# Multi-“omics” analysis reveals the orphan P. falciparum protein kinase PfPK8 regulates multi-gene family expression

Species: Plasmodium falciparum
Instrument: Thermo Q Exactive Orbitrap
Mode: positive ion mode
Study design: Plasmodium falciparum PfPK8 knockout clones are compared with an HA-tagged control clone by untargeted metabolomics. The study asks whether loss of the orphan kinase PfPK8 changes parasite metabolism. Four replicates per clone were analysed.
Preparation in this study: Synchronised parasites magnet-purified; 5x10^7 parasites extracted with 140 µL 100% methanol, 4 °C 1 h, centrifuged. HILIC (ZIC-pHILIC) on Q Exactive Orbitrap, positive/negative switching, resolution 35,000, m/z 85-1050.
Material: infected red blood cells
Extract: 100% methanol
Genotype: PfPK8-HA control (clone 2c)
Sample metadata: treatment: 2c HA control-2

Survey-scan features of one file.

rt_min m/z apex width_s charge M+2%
8.16 876.799 1.9e5 36 - -
8.16 339.754 1.6e5 6 - -
8.16 318.166 1.6e5 39 - -
8.16 220.137 1.4e5 29 - -
8.16 233.915 1.3e5 26 - -
8.16 283.140 1.2e5 15 - -
8.18 166.050 5.0e5 51 - -
8.18 638.572 4.3e5 38 - -
8.18 378.212 2.5e5 71 - -
8.18 246.145 1.9e5 39 - -
8.18 97.065 1.4e5 15 - -
8.18 270.164 1.3e5 18 - -
8.18 320.207 1.2e5 11 - -
8.20 146.980 4.8e5 72 - -
8.20 152.071 3.5e5 12 - -
8.20 172.169 2.5e5 57 - -
8.20 332.121 2.0e5 24 - -
8.20 148.043 1.8e5 24 - -
8.20 133.072 1.5e5 32 - -
8.22 403.197 6.0e5 35 - -
8.22 348.096 1.4e5 16 - -
8.23 300.277 2.6e5 23 - -
8.23 667.340 1.8e5 21 - -
8.23 769.554 1.4e5 16 - -
8.25 279.134 2.0e5 33 - -
8.25 371.204 1.1e5 17 - -
8.26 575.246 1.1e5 12 - -
8.26 896.768 1.1e5 6 - -
8.28 441.253 1.3e5 5 - -
8.29 262.118 1.8e5 31 - -
8.29 740.520 1.6e5 31 - -
8.31 874.783 1.8e5 31 - -
8.31 257.150 1.3e5 37 - -
8.31 766.537 1.3e5 6 - -
8.31 812.541 1.2e5 37 - -
8.33 340.215 5.2e5 5 - -
8.33 244.174 1.9e5 38 - -
8.33 274.164 1.6e5 19 - -
8.33 898.782 1.4e5 37 - -
8.33 162.076 1.3e5 7 - -
